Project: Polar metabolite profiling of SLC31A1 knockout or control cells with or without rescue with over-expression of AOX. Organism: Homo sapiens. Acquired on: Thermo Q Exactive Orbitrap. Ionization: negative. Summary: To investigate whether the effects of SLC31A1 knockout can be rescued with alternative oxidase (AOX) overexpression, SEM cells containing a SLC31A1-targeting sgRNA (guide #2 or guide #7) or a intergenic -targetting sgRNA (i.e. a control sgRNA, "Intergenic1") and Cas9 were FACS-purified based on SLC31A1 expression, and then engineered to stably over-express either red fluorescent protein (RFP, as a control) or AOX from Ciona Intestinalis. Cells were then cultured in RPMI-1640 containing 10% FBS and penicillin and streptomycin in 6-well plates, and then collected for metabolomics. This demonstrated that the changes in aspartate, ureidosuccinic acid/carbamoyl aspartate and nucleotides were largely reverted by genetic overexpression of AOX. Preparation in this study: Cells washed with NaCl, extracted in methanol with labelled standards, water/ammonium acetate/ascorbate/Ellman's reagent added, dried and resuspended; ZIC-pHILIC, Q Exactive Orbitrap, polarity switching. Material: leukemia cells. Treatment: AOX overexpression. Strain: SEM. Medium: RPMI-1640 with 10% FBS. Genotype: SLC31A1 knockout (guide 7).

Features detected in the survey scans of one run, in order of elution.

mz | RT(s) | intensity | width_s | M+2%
253.002 | 534 | 8.5e5 | 4 | -
361.048 | 534 | 6.4e5 | 19 | -
389.014 | 534 | 4.6e5 | 27 | -
363.038 | 534 | 3.8e5 | 6 | -
544.069 | 534 | 3.8e5 | 4 | -
350.049 | 534 | 3.3e5 | 4 | -
319.049 | 534 | 3.2e5 | 4 | -
337.078 | 534 | 3.2e5 | 4 | -
283.265 | 534 | 3.1e5 | 4 | -
376.006 | 535 | 8.1e4 | 22 | -
550.061 | 535 | 7.4e4 | 25 | -
211.002 | 536 | 1.2e6 | 22 | -
347.060 | 536 | 1.0e6 | 8 | -
339.960 | 536 | 4.9e5 | 12 | -
72.993 | 536 | 4.8e5 | 9 | -
247.094 | 536 | 3.5e5 | 4 | -
333.069 | 536 | 3.5e5 | 4 | -
354.066 | 536 | 2.7e5 | 6 | -
166.044 | 537 | 4.8e5 | 12 | -
345.084 | 537 | 3.1e5 | 6 | -
313.078 | 537 | 2.8e5 | 4 | -
361.078 | 537 | 2.5e5 | 4 | -
458.040 | 537 | 2.1e5 | 25 | -
374.042 | 539 | 1.0e6 | 31 | -
138.002 | 539 | 5.0e5 | 25 | -
349.043 | 539 | 3.1e5 | 4 | -
506.086 | 539 | 2.5e5 | 4 | -
838.141 | 540 | 1.1e6 | 9 | -
157.014 | 540 | 7.8e5 | 41 | -
334.077 | 540 | 5.1e5 | 67 | -
507.080 | 540 | 4.4e5 | 15 | -
379.069 | 540 | 4.0e5 | 11 | -
88.012 | 540 | 3.9e5 | 12 | -
411.079 | 540 | 2.4e5 | 4 | -
369.004 | 540 | 2.3e5 | 4 | -
276.988 | 541 | 5.4e5 | 6 | -
260.993 | 541 | 4.2e5 | 6 | -
350.977 | 541 | 3.0e5 | 6 | -
381.049 | 541 | 2.1e5 | 6 | -
663.106 | 541 | 9.4e4 | 16 | -
357.029 | 541 | 7.7e4 | 6 | -
175.044 | 542 | 1.0e6 | 12 | -
309.082 | 542 | 1.7e5 | 15 | -
495.110 | 542 | 1.7e5 | 4 | -
131.046 | 543 | 1.1e6 | 13 | -
441.089 | 543 | 5.4e5 | 12 | -
423.079 | 543 | 5.3e5 | 25 | -
662.105 | 543 | 5.2e5 | 13 | -
337.078 | 543 | 4.9e5 | 9 | -
301.057 | 543 | 3.6e5 | 12 | -
371.084 | 543 | 3.3e5 | 9 | -
574.036 | 543 | 3.1e5 | 13 | -
113.036 | 543 | 3.0e5 | 10 | -
249.062 | 543 | 2.4e5 | 4 | -
398.003 | 543 | 2.3e5 | 9 | -
408.115 | 543 | 2.1e5 | 4 | -
165.067 | 545 | 5.2e5 | 27 | -
261.073 | 545 | 4.8e5 | 10 | -
291.072 | 545 | 2.3e5 | 12 | -
285.026 | 545 | 1.9e5 | 4 | -
288.919 | 545 | 1.3e5 | 6 | -
693.128 | 545 | 1.3e5 | 4 | -
182.010 | 546 | 1.5e6 | 13 | -
379.089 | 546 | 7.3e5 | 20 | -
135.056 | 546 | 5.8e5 | 22 | -
161.046 | 546 | 5.1e5 | 12 | -
255.063 | 546 | 4.1e5 | 6 | -
211.025 | 546 | 3.8e5 | 10 | -
431.095 | 546 | 3.0e5 | 7 | -
540.054 | 546 | 2.6e5 | 13 | -
153.031 | 546 | 2.2e5 | 7 | -
451.074 | 546 | 2.1e5 | 7 | -
522.015 | 546 | 1.7e5 | 7 | -
544.068 | 546 | 1.6e5 | 4 | -
237.125 | 546 | 1.4e5 | 4 | -
372.087 | 546 | 1.2e5 | 6 | -
345.059 | 548 | 1.5e6 | 18 | -
309.019 | 548 | 1.1e6 | 7 | -
229.977 | 548 | 1.1e6 | 9 | -
393.049 | 548 | 9.7e5 | 26 | -
573.032 | 548 | 8.9e5 | 13 | -
327.048 | 548 | 8.5e5 | 7 | -
396.999 | 548 | 8.0e5 | 9 | -
219.051 | 548 | 6.3e5 | 9 | -
139.004 | 548 | 5.5e5 | 22 | -
251.041 | 548 | 5.4e5 | 20 | -
95.014 | 548 | 4.2e5 | 13 | -
287.041 | 548 | 4.2e5 | 16 | -
489.069 | 548 | 3.9e5 | 24 | -
259.046 | 548 | 3.8e5 | 26 | -
381.068 | 548 | 3.0e5 | 9 | -
130.015 | 548 | 2.7e5 | 30 | -
248.974 | 548 | 2.4e5 | 6 | -
392.053 | 548 | 2.2e5 | 23 | -
337.090 | 548 | 2.1e5 | 6 | -
266.060 | 548 | 2.0e5 | 12 | -
448.079 | 548 | 1.9e5 | 4 | -
273.073 | 548 | 1.7e5 | 12 | -
350.063 | 548 | 1.7e5 | 6 | -
411.079 | 548 | 1.7e5 | 6 | -
